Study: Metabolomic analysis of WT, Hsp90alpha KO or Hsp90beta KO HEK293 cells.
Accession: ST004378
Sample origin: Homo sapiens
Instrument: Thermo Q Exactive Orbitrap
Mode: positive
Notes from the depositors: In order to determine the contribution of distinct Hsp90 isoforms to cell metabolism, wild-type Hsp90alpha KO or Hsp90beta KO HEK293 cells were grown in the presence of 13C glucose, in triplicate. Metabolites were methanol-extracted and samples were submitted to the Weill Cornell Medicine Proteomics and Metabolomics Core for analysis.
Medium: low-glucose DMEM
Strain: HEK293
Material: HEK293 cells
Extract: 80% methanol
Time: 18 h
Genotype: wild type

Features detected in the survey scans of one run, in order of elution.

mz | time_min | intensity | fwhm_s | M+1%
108.068 | 10.34 | 3.0e4 | 7 | -
274.092 | 10.36 | 2.1e5 | 12 | -
101.060 | 10.36 | 1.3e5 | 17 | -
723.051 | 10.36 | 1.1e5 | 12 | -
413.997 | 10.36 | 1.1e5 | 13 | -
720.054 | 10.36 | 7.9e4 | 7 | -
209.987 | 10.36 | 6.8e4 | 11 | -
310.113 | 10.38 | 2.8e5 | 11 | -
420.014 | 10.38 | 1.8e5 | 10 | -
200.008 | 10.38 | 1.2e5 | 15 | -
873.074 | 10.38 | 1.2e5 | 9 | 85
330.009 | 10.38 | 1.1e5 | 15 | -
316.982 | 10.38 | 9.5e4 | 15 | -
609.054 | 10.38 | 8.5e4 | 8 | -
133.105 | 10.38 | 8.1e4 | 27 | -
79.672 | 10.38 | 7.6e4 | 10 | -
290.134 | 10.38 | 5.6e4 | 9 | -
120.056 | 10.38 | 3.7e4 | 11 | -
198.010 | 10.40 | 2.7e5 | 21 | -
168.044 | 10.40 | 9.4e4 | 7 | -
220.118 | 10.40 | 3.8e4 | 6 | -
290.123 | 10.42 | 3.0e5 | 18 | 11
246.022 | 10.42 | 1.5e5 | 17 | -
211.012 | 10.42 | 1.4e5 | 11 | -
273.018 | 10.42 | 1.2e5 | 8 | -
147.124 | 10.42 | 1.2e5 | 13 | -
381.079 | 10.42 | 1.2e5 | 7 | -
150.000 | 10.42 | 1.1e5 | 8 | -
295.000 | 10.42 | 9.4e4 | 10 | -
300.138 | 10.42 | 9.4e4 | 14 | -
195.097 | 10.42 | 8.3e4 | 6 | -
147.039 | 10.42 | 8.1e4 | 8 | -
159.157 | 10.42 | 6.6e4 | 19 | -
405.104 | 10.42 | 6.4e4 | 8 | -
163.978 | 10.42 | 6.2e4 | 10 | -
142.050 | 10.42 | 3.4e4 | 17 | -
536.165 | 10.42 | 3.2e4 | 10 | -
758.220 | 10.42 | 2.9e4 | 19 | -
218.102 | 10.44 | 3.0e5 | 24 | -
418.155 | 10.44 | 2.8e5 | 7 | -
148.060 | 10.44 | 1.9e5 | 26 | -
189.030 | 10.44 | 1.9e5 | 12 | -
335.070 | 10.44 | 1.4e5 | 19 | -
542.068 | 10.44 | 1.1e5 | 16 | -
182.081 | 10.44 | 1.1e5 | 26 | -
152.049 | 10.44 | 9.8e4 | 11 | -
157.061 | 10.44 | 9.7e4 | 12 | -
415.143 | 10.44 | 8.9e4 | 5 | -
151.048 | 10.44 | 8.6e4 | 5 | -
391.193 | 10.44 | 8.3e4 | 12 | -
225.054 | 10.44 | 7.3e4 | 11 | -
387.198 | 10.44 | 6.9e4 | 6 | -
189.087 | 10.44 | 6.7e4 | 6 | -
333.176 | 10.46 | 2.1e5 | 14 | -
151.071 | 10.46 | 2.0e5 | 11 | -
119.090 | 10.46 | 1.5e5 | 21 | -
147.055 | 10.46 | 1.4e5 | 12 | -
310.120 | 10.46 | 1.2e5 | 7 | -
185.032 | 10.46 | 1.1e5 | 16 | -
96.044 | 10.46 | 1.1e5 | 30 | -
204.134 | 10.46 | 8.7e4 | 8 | -
215.034 | 10.46 | 7.8e4 | 10 | -
147.101 | 10.46 | 7.1e4 | 14 | -
314.134 | 10.46 | 7.0e4 | 10 | -
258.075 | 10.46 | 6.6e4 | 7 | -
186.185 | 10.46 | 3.9e4 | 8 | -
118.089 | 10.46 | 3.6e4 | 8 | -
203.049 | 10.46 | 3.3e4 | 11 | -
192.039 | 10.48 | 3.3e5 | 11 | -
165.051 | 10.48 | 2.7e5 | 26 | -
72.081 | 10.48 | 2.4e5 | 20 | -
329.005 | 10.48 | 1.5e5 | 152 | -
195.088 | 10.48 | 1.5e5 | 55 | -
191.040 | 10.48 | 1.2e5 | 8 | -
230.044 | 10.48 | 1.1e5 | 12 | -
134.058 | 10.48 | 1.0e5 | 12 | -
936.126 | 10.48 | 9.2e4 | 10 | -
140.002 | 10.48 | 8.9e4 | 14 | -
215.157 | 10.48 | 7.8e4 | 27 | -
74.023 | 10.48 | 7.8e4 | 8 | -
170.048 | 10.48 | 7.4e4 | 6 | -
114.055 | 10.48 | 6.8e4 | 25 | -
80.948 | 10.48 | 6.2e4 | 22 | -
332.094 | 10.48 | 6.0e4 | 6 | -
833.094 | 10.48 | 5.9e4 | 19 | -
811.112 | 10.50 | 3.2e5 | 16 | 41
130.061 | 10.50 | 2.9e5 | 12 | -
87.055 | 10.50 | 2.7e5 | 12 | -
914.144 | 10.50 | 1.6e5 | 11 | -
157.074 | 10.50 | 1.6e5 | 22 | -
363.187 | 10.50 | 1.6e5 | 14 | -
295.072 | 10.50 | 1.2e5 | 10 | -
800.120 | 10.50 | 1.2e5 | 12 | 45
116.034 | 10.50 | 1.2e5 | 12 | -
317.054 | 10.50 | 9.6e4 | 7 | -
963.280 | 10.50 | 9.2e4 | 12 | -
249.095 | 10.50 | 9.1e4 | 6 | -
241.049 | 10.50 | 8.8e4 | 20 | -
141.066 | 10.50 | 8.4e4 | 27 | -
177.025 | 10.50 | 7.7e4 | 12 | -
